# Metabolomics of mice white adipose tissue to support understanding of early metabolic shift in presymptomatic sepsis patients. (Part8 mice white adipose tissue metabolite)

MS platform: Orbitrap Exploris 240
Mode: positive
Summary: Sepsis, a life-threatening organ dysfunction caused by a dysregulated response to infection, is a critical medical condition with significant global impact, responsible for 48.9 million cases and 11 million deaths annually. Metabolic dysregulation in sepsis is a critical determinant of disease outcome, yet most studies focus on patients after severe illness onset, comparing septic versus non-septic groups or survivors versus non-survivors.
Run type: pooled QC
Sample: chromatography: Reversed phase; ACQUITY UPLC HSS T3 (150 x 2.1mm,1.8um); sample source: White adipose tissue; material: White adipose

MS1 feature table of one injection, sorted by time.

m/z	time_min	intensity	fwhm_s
512.316	11.20	1.7e5	4
407.336	11.20	1.2e5	4
306.300	11.20	9.1e4	25
297.279	11.20	8.7e4	97
269.211	11.20	8.2e4	32
174.962	11.20	7.9e4	41
579.361	11.20	7.4e4	6
776.474	11.21	4.4e5	7
513.321	11.21	1.2e5	24
675.261	11.21	1.1e5	5
548.452	11.21	8.8e4	7
514.377	11.21	8.3e4	7
363.310	11.22	6.7e5	5
127.075	11.22	8.8e4	10
103.075	11.22	7.2e4	7
336.311	11.23	7.1e5	5
540.411	11.23	2.2e5	6
213.160	11.23	9.2e4	84
135.117	11.23	7.1e4	12
389.306	11.24	9.4e4	5
257.248	11.24	7.6e4	8
327.078	11.25	7.8e4	25
144.102	11.25	7.8e4	7
267.231	11.25	7.6e4	38
565.855	11.25	7.2e4	10
732.447	11.27	4.0e5	6
269.248	11.28	3.5e5	7
309.240	11.28	1.2e5	8
411.319	11.28	8.8e4	3
624.236	11.28	8.0e4	13
496.385	11.29	1.6e5	7
470.351	11.29	1.2e5	14
144.983	11.29	7.4e4	44
688.421	11.30	3.1e5	6
804.492	11.30	1.5e5	7
556.342	11.30	1.4e5	5
557.348	11.30	1.1e5	32
315.253	11.30	9.8e4	11
639.398	11.30	8.2e4	9
207.159	11.30	7.4e4	12
